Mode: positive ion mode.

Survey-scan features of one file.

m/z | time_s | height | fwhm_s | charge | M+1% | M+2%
468.407 | 961 | 2.0e2 | 3 | - | - | -
310.301 | 961 | 7.8e2 | 8 | - | - | -
567.547 | 961 | 1.4e2 | 22 | - | - | -
570.454 | 962 | 2.0e2 | 50 | - | - | -
556.439 | 962 | 1.5e2 | 9 | - | - | -
591.543 | 962 | 1.5e2 | 13 | - | - | -
553.526 | 963 | 1.5e2 | 23 | - | - | -
568.557 | 963 | 2.1e2 | 56 | - | - | -
602.540 | 963 | 1.9e2 | 74 | - | - | -
593.558 | 963 | 1.5e2 | 18 | - | - | -
577.520 | 964 | 1.6e2 | 6 | - | - | -
582.566 | 965 | 1.5e2 | 7 | - | - | -
540.528 | 966 | 2.1e2 | 32 | - | - | -
554.541 | 966 | 2.2e2 | 17 | - | - | -
586.504 | 966 | 1.4e2 | 4 | - | - | -
608.587 | 967 | 1.7e2 | 4 | - | - | -
632.583 | 967 | 1.5e2 | 26 | - | - | -
618.571 | 968 | 1.8e2 | 39 | - | - | -
579.541 | 968 | 1.7e2 | 9 | - | - | -
616.554 | 968 | 1.7e2 | 32 | - | - | -
529.410 | 968 | 1.5e2 | 48 | - | - | -
539.512 | 968 | 1.4e2 | 18 | - | - | -
336.314 | 971 | 2.6e2 | 4 | 1 | 30 | -
614.498 | 971 | 2.4e2 | 5 | - | - | -
410.342 | 971 | 1.5e2 | 45 | - | - | -
618.574 | 971 | 1.7e2 | 6 | - | - | -
531.418 | 971 | 1.4e2 | 11 | - | - | -
535.476 | 973 | 1.7e2 | 16 | - | - | -
622.597 | 973 | 1.6e2 | 47 | - | - | -
565.521 | 974 | 1.6e2 | 7 | - | - | -
438.373 | 974 | 1.5e2 | 32 | - | - | -
468.396 | 974 | 1.7e2 | 3 | - | - | -
581.549 | 974 | 1.4e2 | 3 | - | - | -
618.569 | 975 | 1.8e2 | 12 | - | - | -
615.496 | 975 | 1.5e2 | 4 | - | - | -
628.175 | 976 | 1.7e2 | 5 | - | - | -
608.588 | 976 | 1.8e2 | 13 | - | - | -
482.424 | 977 | 2.3e2 | 5 | - | - | -
697.412 | 977 | 1.5e2 | 5 | - | - | -
586.484 | 978 | 1.6e2 | 4 | - | - | -
607.268 | 979 | 2.7e3 | 5 | 1 | 39 | -
606.262 | 979 | 1.0e3 | 5 | - | - | -
582.570 | 979 | 1.8e2 | 30 | - | - | -
512.496 | 979 | 1.5e2 | 14 | - | - | -
570.453 | 980 | 1.9e2 | 3 | - | - | -
554.540 | 980 | 1.7e2 | 4 | - | - | -
634.599 | 981 | 1.6e2 | 19 | - | - | -
454.366 | 981 | 1.7e2 | 8 | - | - | -
494.448 | 982 | 1.6e2 | 17 | - | - | -
876.629 | 982 | 1.5e2 | 7 | 1 | 58 | -
526.414 | 984 | 1.7e2 | 44 | - | - | -
632.587 | 984 | 1.5e2 | 11 | - | - | -
628.533 | 984 | 1.4e2 | 9 | - | - | -
482.417 | 984 | 2.3e2 | 10 | - | - | -
832.605 | 985 | 2.2e2 | 8 | 1 | 53 | -
454.370 | 985 | 1.9e2 | 12 | - | - | -
572.446 | 986 | 2.2e2 | 7 | - | - | -
579.531 | 986 | 1.5e2 | 3 | - | - | -
837.561 | 986 | 1.5e2 | 8 | - | - | -
788.579 | 986 | 2.9e2 | 8 | 1 | 51 | 32
101.069 | 987 | 4.4e2 | 122 | - | - | -
440.348 | 987 | 2.5e2 | 18 | - | - | -
793.537 | 987 | 1.5e2 | 9 | - | - | -
744.553 | 988 | 3.5e2 | 9 | 1 | 48 | -
749.509 | 988 | 1.6e2 | 7 | 1 | 54 | -
600.492 | 989 | 1.6e2 | 13 | - | - | -
447.308 | 990 | 2.7e2 | 4 | - | - | -
705.496 | 990 | 1.5e2 | 9 | 1 | 42 | -
524.499 | 991 | 1.9e2 | 4 | - | - | -
700.535 | 991 | 4.4e2 | 8 | 1 | 46 | -
670.551 | 991 | 1.4e2 | 5 | - | - | -
658.492 | 992 | 1.5e2 | 12 | - | - | -
656.513 | 993 | 4.4e2 | 8 | 1 | 51 | -
440.350 | 993 | 2.3e2 | 13 | - | - | -
468.398 | 993 | 1.7e2 | 6 | - | - | -
613.492 | 993 | 2.1e2 | 9 | - | - | -
482.415 | 994 | 2.0e2 | 10 | - | - | -
582.570 | 994 | 1.5e2 | 5 | - | - | -
610.163 | 995 | 1.4e3 | 9 | 1 | 58 | 48
612.488 | 995 | 4.1e2 | 8 | - | - | -
568.463 | 995 | 3.5e2 | 7 | 1 | 52 | -
624.182 | 995 | 2.2e2 | 8 | 1 | 61 | 53
538.496 | 996 | 2.5e2 | 6 | - | - | -
480.420 | 998 | 2.2e2 | 8 | - | - | -
441.347 | 998 | 1.6e2 | 5 | - | - | -
485.372 | 999 | 2.0e2 | 27 | 1 | 38 | -
392.278 | 1000 | 6.2e2 | 5 | - | - | -
413.256 | 1000 | 5.5e2 | 4 | 1 | 29 | -
803.513 | 1000 | 2.5e2 | 4 | 1 | 55 | -
391.269 | 1000 | 1.7e3 | 5 | - | - | -
149.022 | 1000 | 4.4e2 | 4 | 1 | 11 | -
279.153 | 1000 | 2.5e2 | 4 | - | - | -
393.290 | 1001 | 2.4e2 | 4 | - | - | -
371.305 | 1001 | 2.7e2 | 5 | - | - | -
573.447 | 1002 | 1.6e2 | 5 | - | - | -
554.540 | 1003 | 1.6e2 | 12 | - | - | -
632.577 | 1003 | 1.5e2 | 8 | - | - | -
586.478 | 1003 | 1.7e2 | 5 | - | - | -
648.612 | 1005 | 1.4e2 | 10 | - | - | -
445.310 | 1005 | 1.5e2 | 49 | - | - | -
